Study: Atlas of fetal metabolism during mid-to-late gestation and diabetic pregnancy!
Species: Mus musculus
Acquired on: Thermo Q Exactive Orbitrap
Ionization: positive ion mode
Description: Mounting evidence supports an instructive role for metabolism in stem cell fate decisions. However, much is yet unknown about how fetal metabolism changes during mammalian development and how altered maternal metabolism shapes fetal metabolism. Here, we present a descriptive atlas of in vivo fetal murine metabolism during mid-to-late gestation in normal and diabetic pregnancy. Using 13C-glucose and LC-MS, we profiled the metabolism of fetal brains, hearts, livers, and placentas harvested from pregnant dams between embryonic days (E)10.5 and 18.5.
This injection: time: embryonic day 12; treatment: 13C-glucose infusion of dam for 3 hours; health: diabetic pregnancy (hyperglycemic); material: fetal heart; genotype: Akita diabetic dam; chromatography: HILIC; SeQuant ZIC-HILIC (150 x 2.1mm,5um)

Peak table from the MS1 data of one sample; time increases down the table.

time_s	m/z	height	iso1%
120	302.2458	1.8e5	-
123	325.3215	1.7e5	-
123	175.0903	1.6e5	-
123	304.2120	1.2e5	-
129	342.3117	2.5e5	-
129	214.1438	1.1e5	-
132	313.3215	2.3e5	-
132	156.1022	2.0e5	-
132	469.4005	1.4e5	-
132	72.0444	1.2e5	-
132	100.0763	1.2e5	-
132	226.0842	1.0e5	-
132	187.0969	7.7e4	-
135	353.2665	2.0e5	-
135	172.0971	2.0e5	-
135	282.1492	1.9e5	-
135	162.1127	1.9e5	-
135	282.2120	1.3e5	-
135	152.1073	1.1e5	-
135	323.1105	9.3e4	-
135	131.0705	7.5e4	-
138	296.0990	1.3e5	-
138	161.0712	1.0e5	-
138	147.0555	8.9e4	-
138	532.3558	6.8e4	-
138	246.1338	5.6e4	-
141	251.0489	2.4e5	-
141	192.1786	1.8e5	-
141	286.2016	4.3e4	-
144	132.1022	9.0e4	-
147	210.1104	2.5e5	-
147	245.2671	2.4e5	-
147	245.0999	2.0e5	-
147	192.0910	1.9e5	-
147	282.1567	1.5e5	-
147	382.3014	1.3e5	-
147	178.0613	6.5e4	-
147	757.5577	5.9e4	-
150	404.3277	9.5e4	-
150	146.0602	7.6e4	-
150	233.1864	6.0e4	-
150	188.1001	4.0e4	-
153	304.3002	1.4e5	-
153	167.0931	6.7e4	-
153	190.0502	6.3e4	-
153	152.0708	6.2e4	-
156	210.1341	1.6e5	-
156	159.1131	1.0e5	-
156	124.1125	6.3e4	-
156	112.0762	6.1e4	-
156	261.1212	4.4e4	-
156	202.2110	4.0e4	-
156	155.0705	3.8e4	-
156	173.0813	3.5e4	-
156	219.0768	3.2e4	-
160	291.1917	1.1e5	-
160	148.0970	9.3e4	-
160	197.0578	6.3e4	-
160	591.3644	5.8e4	-
160	228.1234	4.8e4	-
160	97.0403	4.4e4	-
160	256.3002	3.8e4	-
160	161.0922	3.7e4	-
160	123.0701	3.3e4	-
160	270.1551	3.3e4	-
160	191.1111	2.8e4	-
163	262.0244	1.8e5	-
163	250.0938	1.1e5	-
163	166.1077	6.7e4	-
163	309.3265	6.1e4	-
163	193.1076	5.6e4	-
163	638.3086	4.5e4	-
163	282.2159	4.5e4	-
163	154.0500	4.0e4	-
163	135.0807	3.5e4	-
166	175.0506	1.8e5	-
166	232.0617	6.7e4	-
166	259.1291	5.9e4	-
166	170.0929	4.8e4	-
166	194.0485	2.7e4	-
166	252.1094	2.4e4	-
169	380.0873	1.4e5	-
169	185.0982	6.7e4	-
169	212.0843	5.9e4	-
169	188.1197	3.6e4	-
169	224.1859	3.6e4	-
172	148.1334	1.3e5	-
172	188.0922	1.2e5	-
172	228.2689	6.2e4	-
172	232.1185	5.5e4	-
172	244.9979	5.1e4	-
172	196.1183	4.1e4	-
176	158.0815	1.6e5	-
176	281.2955	1.3e5	-
176	138.0552	6.2e4	-
176	214.1074	4.7e4	-
176	211.0831	4.2e4	-
176	121.0401	2.3e4	-
179	139.0504	1.1e5	-
179	254.1601	1.1e5	-
179	168.1022	1.0e5	-
179	240.1022	6.8e4	-
179	235.0807	5.9e4	-
179	150.0552	3.0e4	-
179	154.0613	3.0e4	-
179	156.0658	2.6e4	-
179	256.0593	2.6e4	-
179	462.1516	2.5e4	-
179	198.1129	2.4e4	-
179	101.0603	2.0e4	-
182	174.1128	2.3e5	9
182	170.0815	1.9e5	10
182	168.0659	1.6e5	-
182	124.0397	1.6e5	-
182	286.1036	6.8e4	-
182	283.1040	6.1e4	-
182	189.1238	5.0e4	-
182	179.1022	2.2e4	-
182	164.0457	2.2e4	-
185	163.0505	4.8e4	-
185	151.0617	4.3e4	-
185	241.0006	2.7e4	-
185	343.2959	2.2e4	-
185	128.9538	1.6e4	-
185	137.0811	1.4e4	-
188	232.1668	1.7e4	-
191	178.1077	1.6e5	-
191	140.0345	1.5e5	-
191	312.1305	3.0e4	-
191	236.0920	2.0e4	-
191	230.0851	1.9e4	-
195	245.1134	1.7e5	-
195	150.1128	1.7e5	-
195	219.0188	1.2e5	-
195	180.1022	5.2e4	-
195	206.0814	5.2e4	-
195	219.1343	3.5e4	-
195	102.0918	3.4e4	-
195	401.2481	2.7e4	-
195	342.2025	2.6e4	-
195	173.1175	1.9e4	-
195	247.1292	1.6e4	-
198	208.1184	2.5e5	11
198	271.2747	6.5e4	-
198	245.1498	3.7e4	-
198	113.0351	3.5e4	-
198	238.0927	2.6e4	-
201	271.1142	3.0e4	-
201	253.2640	2.4e4	-
201	282.2220	1.7e4	-
201	265.1761	1.5e4	-
201	156.9987	1.4e4	-
204	317.1496	9.5e4	-
204	479.1927	9.0e4	-
204	221.0156	4.1e4	-
204	220.0728	3.9e4	-
204	165.0865	3.5e4	-
204	212.0528	3.2e4	-
204	225.1235	2.5e4	-
204	234.1511	2.4e4	-
204	212.1158	2.4e4	-
204	279.1018	1.5e4	-
204	223.1080	1.5e4	-
204	405.1997	1.5e4	-
204	391.9609	1.3e4	-
207	220.1070	9.5e4	-
207	220.0334	6.0e4	-
207	383.2179	5.7e4	-
207	220.0981	3.1e4	-
207	269.1012	2.8e4	-
207	220.1403	2.8e4	-
207	162.0666	1.9e4	-
207	372.0779	1.5e4	-
211	258.1087	1.5e5	-
211	258.0741	1.1e5	-
211	276.1809	1.0e5	18
211	220.0812	9.4e4	-
211	453.1882	8.4e4	-
211	97.0403	5.0e4	-
211	221.1159	4.2e4	-
211	203.1030	3.6e4	-
211	220.1616	3.5e4	-
211	220.0942	3.1e4	-
211	260.1609	1.8e4	-
211	278.2117	1.4e4	-
214	202.1077	2.6e5	11
214	323.1815	1.6e5	16
214	256.1658	8.1e4	-
214	220.1272	6.1e4	-
214	261.0290	5.9e4	-
214	324.0919	5.3e4	-
214	220.2053	5.3e4	-
214	220.1326	3.7e4	-
214	220.1038	3.6e4	-
214	390.2238	3.1e4	-
214	156.0294	2.5e4	-
214	378.0718	2.5e4	-
214	264.0821	2.4e4	-
214	480.1957	2.1e4	-
214	346.0738	2.1e4	-
